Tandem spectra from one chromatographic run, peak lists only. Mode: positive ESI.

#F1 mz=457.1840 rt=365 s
96.0902 (424)
106.0559 (341)
114.0900 (610)
116.0353 (327)
123.0973 (1642)
149.0163 (700)
149.0247 (1592)
149.0726 (9999)
150.0704 (485)
150.0782 (336)
163.1228 (1148)
167.0814 (1461)
168.0920 (850)
173.9825 (320)
175.0029 (778)
175.0489 (334)
176.0065 (334)
189.0514 (436)
189.1026 (1185)
193.0708 (509)
205.1563 (349)
207.0607 (327)
207.1145 (2391)
233.0943 (2934)
288.0973 (400)
323.1073 (829)
323.1199 (1725)
355.1796 (1351)
381.0610 (878)
395.2596 (363)
396.2726 (371)
399.1667 (1694)
412.2336 (421)
413.2594 (480)
425.2183 (523)
457.1902 (981)

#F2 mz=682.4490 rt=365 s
153.1031 (4732)
163.0771 (4732)
259.2002 (4962)
322.1493 (4269)
367.2086 (7040)
374.2058 (8192)
383.1274 (4849)
402.3044 (4269)
424.1612 (4156)
432.3307 (3923)
435.1617 (5425)
458.1613 (4962)
519.1838 (3923)
519.3015 (5308)
525.3484 (4040)
538.9139 (4269)
618.9443 (4849)
625.4396 (7541)
625.4637 (9999)
625.9354 (6347)
626.1767 (3923)
626.3389 (4503)
626.4727 (4040)
636.6240 (3923)
639.1476 (4732)
640.6339 (6464)
644.8731 (5888)
659.4678 (5425)
664.3878 (8230)
664.9487 (4269)
666.4802 (4732)

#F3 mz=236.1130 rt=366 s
67.0522 (292)
71.0512 (270)
81.0746 (608)
91.0579 (439)
93.0717 (362)
93.0772 (796)
95.0908 (945)
107.0562 (573)
113.0657 (337)
115.0284 (270)
117.0538 (270)
119.0552 (360)
149.0251 (787)
150.0576 (315)
153.0692 (315)
154.0724 (371)
154.9998 (270)
167.0789 (706)
171.0918 (349)
178.0892 (270)
179.0851 (337)
195.1088 (450)
206.0987 (1722)
208.1137 (821)
209.1209 (292)
220.1134 (768)
220.1247 (447)
221.1199 (9999)
221.1284 (3894)
222.1246 (1642)

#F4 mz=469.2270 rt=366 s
96.0817 (3751)
112.1099 (3392)
112.1208 (7412)
113.0618 (3751)
114.0947 (5624)
126.0921 (4643)
146.1018 (3840)
149.1017 (4107)
154.1327 (4553)
165.0954 (5981)
183.1591 (4375)
190.1617 (3572)
196.1842 (5089)
207.0647 (4821)
210.1605 (3213)
228.1642 (5446)
230.2283 (5356)
265.2267 (4732)
269.1978 (5981)
270.9887 (4464)
279.2225 (3392)
283.8993 (3124)
297.2268 (3661)
312.2633 (3572)
318.2569 (6694)
341.2459 (3661)
343.3113 (3572)
367.2108 (3483)
367.2998 (5178)
386.2542 (4107)
388.1137 (9999)
388.1368 (6516)
412.1938 (3751)
439.3613 (4910)

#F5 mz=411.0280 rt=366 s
100.0815 (574)
100.1103 (1349)
114.0922 (6713)
115.0824 (707)
121.1066 (881)
147.1264 (801)
148.1239 (1522)
149.0210 (4443)
149.0289 (3247)
150.0310 (854)
171.0221 (561)
180.1091 (721)
182.0553 (614)
186.9999 (9999)
188.0117 (587)
192.1592 (1121)
199.1815 (988)
202.1370 (828)
207.0623 (4326)
207.0741 (908)
213.1993 (4711)
220.1817 (761)
222.1535 (574)
228.1577 (676)
229.0479 (4389)
229.0610 (560)
230.2286 (561)
243.1820 (811)
268.2149 (1535)
296.7615 (561)
303.1949 (641)
326.2843 (1225)
340.2515 (681)
342.1122 (721)
371.2290 (959)
393.0637 (1442)

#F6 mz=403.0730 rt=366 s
84.0945 (2608)
95.0904 (4106)
114.0918 (9999)
123.0788 (2441)
135.0958 (2330)
148.1219 (5216)
149.0245 (5109)
149.0320 (2380)
155.1181 (2997)
155.1363 (2275)
155.1577 (2053)
196.1684 (2219)
207.0589 (3193)
213.1141 (3662)
213.2028 (2491)
220.1774 (1831)
229.0559 (2275)
229.8241 (2053)
230.0334 (1997)
231.1951 (4605)
261.1357 (2053)
261.2070 (1886)
268.1382 (2330)
297.2125 (3106)
302.2251 (3772)
312.1740 (2219)
315.1686 (2164)
316.1033 (8097)
327.3000 (3273)
331.2149 (2386)
333.2783 (3884)
342.3148 (2663)
345.0547 (4161)
345.1661 (2275)
358.0959 (2053)
363.1827 (6656)

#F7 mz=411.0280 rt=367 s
79.0584 (762)
100.1144 (1621)
114.0943 (4126)
121.0293 (680)
145.0015 (1750)
146.0947 (875)
149.0226 (4355)
149.0356 (1324)
156.0826 (1523)
174.1486 (794)
182.1595 (773)
184.1700 (729)
187.0029 (9999)
189.0520 (680)
206.0811 (1572)
207.0638 (4211)
209.1553 (895)
209.1721 (713)
210.1539 (1139)
217.0667 (697)
226.1885 (778)
229.0501 (4489)
230.0584 (778)
242.1555 (794)
266.2197 (810)
269.1434 (843)
276.7231 (1887)
276.7352 (674)
278.9899 (745)
303.1818 (697)
309.2272 (794)
319.2083 (1118)
325.0974 (713)
326.2776 (1373)
371.1826 (1571)
390.8313 (680)

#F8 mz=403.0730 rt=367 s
99.0486 (5472)
100.0820 (5073)
114.1000 (9999)
140.0686 (4751)
140.0770 (3482)
148.1189 (5073)
149.0214 (7163)
149.0306 (6169)
149.0815 (9848)
151.0780 (8157)
155.1296 (6866)
166.1187 (4378)
172.0130 (3382)
173.9927 (3979)
184.0842 (5472)
204.1400 (4178)
213.2025 (5570)
220.1876 (6266)
228.1594 (7363)
240.2053 (3881)
252.1321 (3781)
259.1626 (4079)
265.1129 (6369)
266.2428 (3681)
268.7295 (5570)
273.1773 (3681)
275.2092 (4675)
305.1133 (3482)
316.0983 (5872)
321.0909 (4478)
330.1442 (3979)
332.2424 (3582)
342.2186 (3482)
345.1457 (3582)
367.2936 (4875)
385.2152 (3681)

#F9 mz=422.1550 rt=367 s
98.0256 (1189)
98.0340 (245)
100.1146 (278)
109.1089 (225)
114.0928 (588)
116.0351 (504)
116.0410 (274)
149.0244 (9999)
150.0256 (542)
151.1218 (215)
155.1215 (276)
167.1227 (230)
170.1142 (652)
170.1233 (949)
173.0715 (256)
180.1041 (625)
180.1134 (543)
196.1691 (230)
207.0654 (4333)
207.0774 (935)
208.0670 (312)
208.0801 (368)
212.0680 (215)
237.2000 (337)
238.1466 (235)
256.1485 (226)
256.1611 (756)
261.1134 (368)
266.1152 (378)
268.1928 (271)
290.2249 (220)
323.7594 (235)
335.2135 (409)
358.7537 (245)
391.3259 (245)
404.1762 (251)

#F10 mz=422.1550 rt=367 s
70.0317 (373)
88.0442 (390)
98.0248 (2348)
99.0305 (373)
114.0941 (1445)
119.0709 (340)
121.0271 (593)
149.0242 (9999)
150.0208 (361)
163.1161 (273)
166.1204 (287)
168.1441 (326)
170.1182 (859)
171.1289 (287)
175.0884 (546)
180.0991 (1213)
180.1117 (633)
181.1280 (313)
197.0875 (453)
198.1120 (273)
200.0387 (406)
207.0661 (8407)
208.0729 (1079)
237.2004 (600)
249.1063 (307)
256.1503 (380)
278.2105 (473)
292.2507 (280)
296.1915 (380)
306.1506 (300)
311.1222 (287)
339.2778 (320)
340.1525 (420)
351.1095 (293)
381.1270 (320)
386.2894 (500)

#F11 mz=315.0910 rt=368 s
81.0718 (2099)
104.0231 (1549)
109.1071 (2099)
123.0138 (1650)
129.0473 (1999)
137.0978 (1549)
149.0256 (1699)
153.0964 (3098)
160.1117 (1949)
183.0529 (2099)
186.0795 (3249)
187.1332 (3050)
188.1061 (6347)
191.0807 (1899)
198.0877 (2146)
199.1281 (3098)
203.0816 (1650)
204.0885 (1800)
205.0885 (2250)
215.1189 (6847)
217.1340 (4450)
219.0911 (2050)
223.1773 (2149)
233.1309 (2250)
256.1425 (2250)
269.1980 (5298)
269.2103 (2500)
271.1505 (9881)
272.1732 (2449)
274.1572 (3350)
286.1687 (4349)
287.1187 (9999)
297.1963 (9798)
297.2091 (2974)
298.1988 (2399)
302.0556 (1650)

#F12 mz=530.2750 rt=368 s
100.1183 (9999)
114.0909 (9081)
114.1004 (8231)
218.1376 (6478)
228.1662 (7299)
359.2744 (7888)
415.0533 (7299)
416.3169 (6594)
419.2552 (8946)
436.3510 (6357)
451.3209 (8477)

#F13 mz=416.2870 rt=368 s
105.0712 (2060)
107.0491 (1481)
114.0854 (3426)
114.0970 (9999)
126.0923 (1591)
131.0785 (1554)
143.0870 (1663)
149.0252 (2097)
152.0840 (1626)
152.1472 (1446)
154.0980 (1807)
166.1239 (2422)
174.1082 (1734)
175.1541 (1734)
183.0882 (1879)
197.1769 (1916)
201.1642 (5387)
209.1617 (1481)
210.1526 (1807)
213.1933 (2169)
234.1901 (1734)
240.1313 (1554)
240.1905 (1626)
248.2087 (1916)
271.1982 (1734)
286.2132 (1554)
316.2361 (1816)
322.2504 (2415)
322.2685 (1879)
334.2416 (4735)
344.7314 (2422)
350.1443 (1481)
371.1690 (3940)
375.1006 (1554)
375.2032 (1626)
398.3119 (2593)

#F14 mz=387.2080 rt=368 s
98.0657 (897)
99.0431 (474)
100.1136 (461)
114.0846 (487)
114.0900 (1130)
137.0970 (590)
150.1068 (448)
155.1317 (474)
175.0890 (448)
182.1609 (846)
196.1794 (551)
210.1467 (564)
213.1952 (500)
226.0541 (653)
227.0594 (1705)
235.1414 (423)
244.1274 (705)
247.1355 (641)
252.1630 (461)
259.0986 (705)
266.2413 (577)
277.2275 (423)
287.0891 (1538)
287.1562 (653)
296.1323 (781)
304.0970 (3615)
305.0937 (5017)
305.1068 (9999)
305.1397 (564)
306.1002 (1363)
306.1140 (705)
326.2574 (474)
347.1853 (474)
381.0279 (641)

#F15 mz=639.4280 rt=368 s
120.0969 (2132)
139.0481 (1967)
268.1666 (2077)
302.2112 (2132)
326.1220 (2459)
373.1610 (2678)
398.1745 (4263)
448.3356 (2950)
462.0293 (2186)
471.8292 (2568)
474.2977 (2294)
476.1970 (2349)
504.2082 (3443)
506.3175 (2678)
507.2918 (2513)
527.6832 (2294)
564.9005 (2132)
572.8104 (2132)
576.4373 (3334)
586.7435 (3661)
598.1559 (4849)
603.4043 (2186)
604.4194 (4154)
617.9969 (3715)
625.1094 (9999)
630.4793 (2022)
631.2869 (2022)

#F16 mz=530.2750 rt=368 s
83.0899 (6261)
114.0909 (8085)
116.1142 (6172)
310.2656 (6001)
365.2863 (9999)

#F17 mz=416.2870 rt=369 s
100.1146 (7896)
100.1208 (3815)
111.0489 (4423)
114.0912 (7924)
114.0967 (9999)
139.0991 (2970)
142.1273 (5642)
148.1236 (3350)
178.1269 (4046)
196.1807 (3492)
201.1642 (3728)
207.0640 (3097)
210.1482 (2896)
213.1972 (4643)
234.1899 (8406)
234.2014 (6914)
263.1713 (2970)
271.2100 (4109)
276.7313 (3920)
276.7411 (4234)
297.2496 (2970)
316.1581 (5118)
317.1965 (5181)
322.2429 (3034)
323.2442 (2970)
324.7536 (2907)
334.1080 (2970)
334.2386 (5244)
334.2545 (4563)
334.8407 (4804)
358.7759 (3476)
361.8096 (2591)
374.2584 (2970)
378.3301 (3476)
394.2426 (3665)
399.1913 (3413)

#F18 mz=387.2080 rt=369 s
100.0757 (238)
114.0895 (671)
138.1351 (299)
189.1387 (276)
196.1700 (552)
202.1360 (399)
210.1575 (253)
227.0539 (1142)
247.9098 (245)
265.0293 (383)
265.2282 (376)
266.2450 (591)
274.1296 (299)
304.0987 (3036)
305.1020 (9999)
305.1133 (3115)
305.1431 (521)
306.0992 (614)
306.1132 (293)
316.2408 (606)
326.2380 (330)
326.2794 (299)
328.8882 (284)
337.1422 (429)
349.1993 (253)
355.2050 (276)
362.4191 (353)
369.1690 (637)
387.2045 (606)

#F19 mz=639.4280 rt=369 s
120.0807 (5000)
123.0793 (5254)
210.1855 (4870)
228.1570 (5254)
239.0872 (5383)
251.1083 (8845)
345.0968 (6791)
380.1296 (4229)
437.2184 (7049)
439.3693 (8587)
466.0630 (6278)
493.3589 (6024)
499.2899 (4741)
503.2722 (4358)
510.3422 (5512)
527.6221 (4612)
529.3905 (4487)
539.7876 (6666)
553.5997 (5895)
566.8971 (9482)
567.8934 (9999)
573.9175 (4487)
582.4429 (9095)
590.6732 (4487)
592.6437 (4612)
594.9915 (9353)
618.4641 (5637)
621.4639 (8974)
630.4734 (5124)
630.8262 (5254)
633.4584 (4358)
636.4589 (6149)

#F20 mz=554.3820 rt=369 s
114.0922 (7392)
166.1264 (3369)
209.1665 (3549)
210.1467 (7128)
227.1742 (3315)
228.1621 (9999)
266.2159 (5497)
268.2112 (4592)
268.2214 (6118)
276.7238 (2964)
284.2246 (5956)
322.2512 (3623)
324.7519 (3022)
325.2654 (3286)
331.7489 (3169)
340.7584 (3081)
341.2486 (9799)
358.2764 (2715)
369.2950 (3227)
381.3077 (4079)
389.8185 (2817)
397.3058 (9857)
398.2989 (2639)
416.3129 (2876)
435.3383 (6576)
439.3703 (4863)
444.8259 (3403)
453.8318 (3051)
453.8447 (4553)
454.3354 (2927)
454.3575 (2688)
482.3632 (3491)
528.4273 (2964)
545.8950 (3608)
548.4261 (3913)
554.3813 (4533)

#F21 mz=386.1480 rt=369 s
226.0493 (537)
286.0911 (176)
304.0978 (9999)
305.1003 (1387)

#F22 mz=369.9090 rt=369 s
72.0842 (1644)
79.0522 (955)
83.0892 (3315)
93.0736 (2705)
100.1151 (2494)
114.0926 (9999)
139.1197 (1247)
141.1124 (1507)
148.1244 (3103)
155.1352 (1247)
162.1159 (1617)
167.0092 (1247)
182.1503 (1059)
187.0372 (1777)
196.1665 (1360)
196.1760 (3532)
209.1633 (3259)
209.1724 (2082)
210.0696 (1247)
210.1441 (2228)
213.1714 (1830)
213.1970 (3474)
215.1447 (1061)
223.1454 (1114)
225.1558 (1167)
226.1881 (2104)
227.1840 (2600)
228.1702 (2413)
257.1439 (1034)
265.2256 (1008)
307.2508 (1114)
320.7126 (1883)
322.2564 (2494)
341.2408 (1141)
352.2201 (1406)
353.2346 (1963)

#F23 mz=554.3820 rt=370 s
100.1141 (2191)
114.0902 (2384)
114.0951 (4389)
196.1680 (2231)
196.1770 (3784)
209.1659 (2191)
210.1484 (5444)
213.1974 (2210)
228.1602 (3996)
245.1824 (2272)
266.2128 (9999)
268.2122 (3064)
268.2257 (2270)
268.7106 (2697)
284.2251 (3601)
302.2523 (2231)
323.2367 (2863)
324.7607 (2678)
325.2565 (1926)
325.2665 (2497)
341.2410 (1886)
341.2534 (5414)
368.7881 (2109)
369.2822 (2289)
381.2939 (2008)
389.8123 (3071)
397.3069 (8100)
398.3156 (2149)
423.3052 (2656)
424.3401 (1805)
425.3289 (3022)
435.3379 (2812)
436.3264 (3042)
454.3304 (1825)
481.8584 (2676)
545.3999 (3855)

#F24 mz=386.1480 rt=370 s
226.0514 (534)
226.0642 (315)
286.0872 (135)
304.0975 (9999)
304.1368 (253)
305.1017 (1528)
326.2218 (137)

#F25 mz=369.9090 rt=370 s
72.0831 (4238)
83.0547 (1141)
83.0845 (1385)
91.0543 (1059)
93.0788 (1277)
96.0787 (1114)
100.1122 (3632)
107.1059 (1249)
110.0575 (1059)
114.0918 (9999)
119.0883 (1765)
121.1041 (1521)
139.0808 (2607)
143.0788 (1059)
148.1268 (4616)
155.1355 (3127)
159.0510 (1793)
166.1290 (1603)
172.1380 (1141)
197.1832 (1412)
199.1317 (1304)
209.1604 (1548)
209.1741 (1420)
213.1960 (2064)
220.1833 (1726)
226.2035 (1576)
230.2253 (1168)
267.1613 (1086)
292.2125 (1249)
322.2422 (1045)
322.2541 (1101)
326.2857 (1955)
328.1898 (1249)
340.2742 (1985)
342.2823 (1548)
343.3048 (1359)

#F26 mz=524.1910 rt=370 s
112.1186 (588)
114.0871 (573)
114.0956 (1218)
114.1005 (467)
131.0411 (498)
185.1414 (498)
188.0799 (631)
188.0899 (500)
213.2057 (441)
228.1536 (543)
228.1643 (531)
232.0715 (9999)
233.0626 (468)
233.0741 (1127)
236.1906 (667)
261.0867 (7026)
262.0883 (916)
273.1046 (599)
283.1148 (452)
283.2454 (690)
286.1178 (8713)
287.1115 (442)
287.1250 (561)
301.1955 (950)
315.1320 (6503)
315.1436 (1946)
316.1355 (1380)
316.9674 (656)
324.7648 (509)
395.8109 (509)
443.3375 (588)
449.0443 (894)
479.3676 (894)
484.3658 (475)
506.2462 (486)
507.2258 (735)

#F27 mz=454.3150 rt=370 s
83.0870 (1034)
95.0937 (2207)
100.1112 (873)
114.0916 (9999)
149.0289 (2575)
162.1144 (989)
182.1596 (1196)
196.1735 (1333)
207.0557 (981)
213.1940 (942)
215.0502 (3838)
215.0658 (1426)
219.1387 (873)
222.1519 (920)
223.1406 (873)
255.2094 (1080)
267.7219 (1564)
276.7292 (1196)
283.7353 (965)
309.2557 (1196)
313.2025 (873)
320.2598 (942)
322.2579 (1127)
335.1187 (3838)
340.2569 (1356)
340.2785 (1723)
353.0801 (1127)
378.3224 (965)
389.2976 (2275)
405.3359 (1954)
407.2090 (1034)
422.3316 (1448)
430.8579 (1379)
436.3810 (1011)
437.2206 (1158)
439.3677 (1426)

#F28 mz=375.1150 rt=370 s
113.1022 (1391)
114.0930 (5666)
117.0759 (1442)
133.0177 (1803)
133.0652 (1495)
148.1241 (2782)
157.0174 (1700)
157.1726 (1442)
162.0961 (2216)
163.2119 (1391)
166.1340 (2833)
168.1795 (2010)
169.0906 (1803)
183.0711 (1442)
185.0808 (1442)
185.0952 (1495)
187.1337 (1803)
197.0436 (9999)
211.1122 (3607)
212.1104 (2627)
224.1151 (2010)
229.1765 (1803)
241.1367 (1442)
247.0743 (4070)
257.1303 (2370)
275.1709 (3195)
276.1034 (1752)
276.1981 (1700)
305.1728 (2885)
315.1739 (2164)
320.0674 (1906)
327.2939 (2113)
329.1302 (1546)
357.2124 (1700)
358.0292 (1700)
359.0168 (2525)

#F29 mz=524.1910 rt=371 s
114.0868 (759)
114.0945 (1323)
136.1175 (1090)
207.0678 (846)
209.1569 (780)
209.1719 (895)
227.1778 (764)
232.0709 (9999)
232.0821 (2039)
237.1169 (732)
261.0847 (8831)
261.1000 (1285)
283.2276 (772)
286.1152 (8011)
286.1312 (2770)
287.1202 (781)
312.2505 (797)
315.1250 (2392)
315.1395 (2227)
316.1383 (716)
333.2638 (879)
350.7043 (1708)
353.2956 (1106)
362.8233 (797)
367.7822 (2375)
370.1501 (1041)
380.2590 (748)
392.2213 (748)
397.3050 (1073)
404.7468 (1236)
425.2703 (764)
443.1599 (764)
447.3190 (846)
452.1848 (1090)
478.1705 (943)
506.3596 (748)

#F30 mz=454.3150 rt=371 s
100.1186 (2236)
111.0425 (1615)
111.0524 (2949)
114.0912 (9999)
114.1004 (3720)
121.1054 (1300)
137.1230 (1450)
145.0752 (1390)
149.0260 (4956)
158.1005 (1329)
166.1233 (2206)
182.1566 (1300)
196.1732 (4563)
210.1527 (3657)
213.1904 (1994)
215.0885 (2729)
215.0989 (5336)
220.1912 (2507)
224.1096 (1360)
224.1304 (1551)
227.2089 (1450)
247.1545 (1390)
268.2097 (3596)
276.7265 (1971)
304.7500 (1601)
333.2652 (3083)
335.1187 (2658)
345.7714 (1421)
352.7816 (1360)
362.2740 (1421)
373.1248 (1450)
396.3172 (2095)
409.1821 (1632)
426.2632 (1571)
436.3112 (1994)
454.3186 (2690)

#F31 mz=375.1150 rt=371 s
82.0418 (3529)
100.1195 (3292)
114.0941 (4350)
117.0708 (3292)
121.0715 (3998)
129.0197 (6919)
136.0822 (3176)
142.9437 (3529)
144.1284 (3412)
154.0905 (3057)
163.0801 (2940)
169.0951 (3412)
175.9980 (5880)
176.0459 (4470)
196.0074 (4588)
196.1713 (3412)
197.0138 (3412)
197.0408 (7059)
197.0504 (5994)
197.1878 (4588)
204.9815 (3412)
207.1106 (3057)
215.0768 (3998)
243.1525 (3057)
247.1497 (3647)
247.1792 (5174)
249.1439 (3292)
257.1124 (3176)
259.1290 (4207)
276.2116 (3057)
286.1406 (4822)
301.1879 (9049)
323.6708 (4822)
340.2470 (4705)
357.1186 (3764)
357.1876 (9999)

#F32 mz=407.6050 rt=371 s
79.0576 (652)
96.0798 (788)
98.0990 (656)
100.1122 (1135)
113.1058 (612)
114.0929 (9999)
138.1277 (647)
148.1212 (1081)
148.1280 (966)
155.1286 (1932)
162.1311 (909)
182.1563 (1214)
196.1607 (685)
196.1742 (2009)
209.1626 (986)
210.1496 (2580)
213.1841 (570)
213.1938 (1465)
213.2057 (597)
214.1506 (558)
220.1894 (1075)
228.1681 (929)
230.2288 (638)
266.2140 (723)
268.2124 (647)
269.2155 (576)
276.7197 (730)
276.7338 (1981)
287.2014 (612)
301.2535 (629)
322.2482 (1179)
326.2823 (2181)
340.2625 (576)
349.2016 (843)
367.1190 (1188)
389.2339 (682)

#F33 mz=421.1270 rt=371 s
87.0115 (759)
87.0443 (1318)
87.0538 (733)
99.0135 (518)
111.0402 (1247)
111.0473 (1205)
114.0898 (1060)
124.0415 (529)
129.0562 (5429)
147.1176 (528)
149.0234 (3862)
149.0328 (526)
157.0496 (7192)
157.0831 (430)
158.0533 (846)
189.0543 (1987)
197.1245 (500)
207.0643 (5751)
207.0753 (2274)
208.0690 (557)
215.0929 (9999)
215.1183 (395)
215.1289 (557)
215.1487 (416)
216.0910 (768)
216.1004 (698)
224.1075 (521)
247.0590 (592)
265.0981 (861)
265.1116 (818)
266.1066 (705)
294.0887 (768)
305.1031 (1260)
337.0711 (409)
363.1404 (599)
404.2202 (435)

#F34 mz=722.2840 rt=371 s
120.0820 (227)
258.1271 (156)
287.1154 (186)
315.1141 (9999)
316.1149 (1423)
335.1376 (179)
389.1468 (174)
403.1784 (133)
405.1962 (229)
406.2007 (140)
447.1580 (395)
447.1756 (333)
465.1692 (257)
465.1835 (275)
501.1925 (247)
518.2133 (420)
519.1962 (154)
532.7715 (174)
572.2316 (199)
573.2249 (165)
575.2980 (254)
594.9480 (160)
617.2581 (559)
618.2511 (348)
647.1362 (144)
651.4916 (224)
666.5036 (321)
676.3008 (188)
677.2791 (181)
687.3450 (170)
704.2883 (2427)
705.2867 (749)
712.8981 (137)
713.4883 (147)
715.0276 (524)
722.2930 (754)

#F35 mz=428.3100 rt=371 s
60.0498 (346)
95.0895 (413)
112.1125 (267)
114.0941 (267)
117.0866 (310)
130.1238 (838)
139.1275 (261)
142.1246 (9999)
143.1281 (1059)
146.0631 (273)
166.1268 (304)
176.1379 (279)
184.1348 (904)
186.1272 (346)
189.0578 (318)
196.1359 (291)
207.0682 (589)
210.1502 (267)
212.2078 (1177)
220.1581 (377)
242.2149 (4721)
243.2154 (1045)
244.2221 (340)
269.0971 (310)
284.2211 (1376)
284.2321 (326)
305.1508 (291)
313.0346 (418)
314.2336 (3308)
314.2490 (905)
315.2383 (1470)
330.2083 (340)
371.0742 (595)
380.2331 (540)
410.3306 (947)
428.3066 (489)

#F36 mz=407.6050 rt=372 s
96.0843 (1766)
100.1109 (4145)
100.1167 (4140)
114.0901 (9999)
114.0969 (7519)
138.1280 (2693)
148.1216 (8012)
155.1310 (7987)
166.1217 (2477)
172.1578 (2734)
182.1636 (1637)
196.1709 (4350)
198.0549 (1680)
209.1670 (6977)
210.1473 (2780)
210.1608 (3679)
212.1754 (3950)
213.2001 (4802)
220.1882 (2810)
227.1863 (2433)
228.1539 (2497)
268.2139 (3703)
268.7144 (3574)
276.7302 (5161)
279.2227 (1637)
280.1834 (1766)
283.2444 (1656)
309.2686 (2003)
322.2468 (2390)
322.2638 (2778)
323.2401 (2398)
326.2827 (3056)
333.2672 (2673)
336.2472 (2197)
341.2497 (2541)
343.3207 (1571)

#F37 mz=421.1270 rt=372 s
87.0064 (1015)
87.0466 (3603)
111.0458 (2093)
114.0928 (567)
126.0942 (371)
129.0554 (3764)
130.0599 (434)
136.0939 (392)
149.0238 (5849)
150.0318 (588)
157.0499 (9999)
157.0894 (434)
166.0285 (546)
184.1460 (434)
189.0551 (1416)
189.0647 (924)
207.0662 (8207)
208.0694 (516)
208.0793 (870)
215.0868 (4101)
215.0971 (9169)
215.1275 (1218)
216.0892 (494)
216.1013 (1025)
224.2612 (462)
230.1141 (462)
247.0977 (1134)
253.1084 (525)
265.1078 (3923)
265.1230 (712)
266.1084 (449)
273.1682 (635)
301.2200 (364)
305.0997 (833)
344.6977 (497)
363.1444 (615)

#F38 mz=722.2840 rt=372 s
176.0840 (175)
287.1127 (153)
315.1131 (9999)
316.1078 (799)
316.1214 (740)
335.1355 (175)
335.1457 (150)
372.1251 (239)
377.2007 (159)
447.1643 (857)
465.1687 (282)
465.1881 (235)
493.3496 (156)
511.7966 (156)
518.2057 (297)
521.0781 (248)
544.9238 (175)
572.2288 (272)
575.3035 (364)
617.2441 (168)
617.2639 (159)
618.2724 (230)
632.5017 (199)
643.9057 (334)
647.1274 (150)
651.2490 (291)
651.4864 (269)
676.2795 (150)
676.3027 (263)
704.2844 (2196)
704.3309 (153)
704.4661 (202)
705.2751 (418)
705.3070 (684)
715.0225 (651)
722.2803 (452)

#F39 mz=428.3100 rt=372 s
81.0730 (462)
103.0587 (276)
111.0837 (395)
114.0899 (483)
130.1202 (296)
142.1241 (9999)
143.1258 (353)
149.0316 (533)
155.1072 (316)
165.0152 (322)
184.1306 (1177)
202.1514 (289)
207.0724 (309)
212.0793 (355)
212.1993 (797)
223.0702 (283)
225.1103 (513)
230.2387 (401)
235.0640 (276)
236.1416 (303)
242.2124 (6171)
243.2172 (803)
247.0976 (316)
284.2144 (601)
284.2242 (1625)
303.2001 (283)
313.0325 (875)
314.2364 (4111)
315.2435 (467)
328.2621 (322)
366.2465 (329)
371.1707 (381)
386.6555 (283)
387.1750 (567)
389.1993 (270)
410.3254 (276)

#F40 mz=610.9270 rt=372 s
100.1107 (3196)
114.0915 (6740)
126.0972 (3985)
196.1754 (4113)
210.1466 (8899)
228.1604 (7308)
266.2094 (3607)
324.7575 (5815)
332.2585 (3069)
341.2417 (6201)
355.2303 (2984)
388.2878 (5568)
395.2855 (2436)
396.3172 (2593)
397.2926 (7518)
397.3088 (9400)
398.3115 (3162)
435.3330 (2726)
437.8474 (2795)
454.3315 (3228)
481.8552 (2752)
502.3765 (3544)
510.3818 (9108)
510.8810 (4083)
511.3784 (2784)
529.9196 (2752)
538.4099 (9999)
538.9089 (8323)
538.9218 (4172)
539.4041 (2717)
562.3920 (2657)
601.9308 (4449)
601.9506 (4599)
602.4358 (6960)
602.9432 (5029)
602.9680 (4131)

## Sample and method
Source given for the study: cover crops
Preparation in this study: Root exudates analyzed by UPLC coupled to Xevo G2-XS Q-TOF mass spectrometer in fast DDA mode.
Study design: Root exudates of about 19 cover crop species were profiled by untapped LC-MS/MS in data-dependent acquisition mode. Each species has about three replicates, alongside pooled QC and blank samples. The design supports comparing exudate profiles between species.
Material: root exudate
Project: CoverCrop RootExudates LCMS/MS DDA
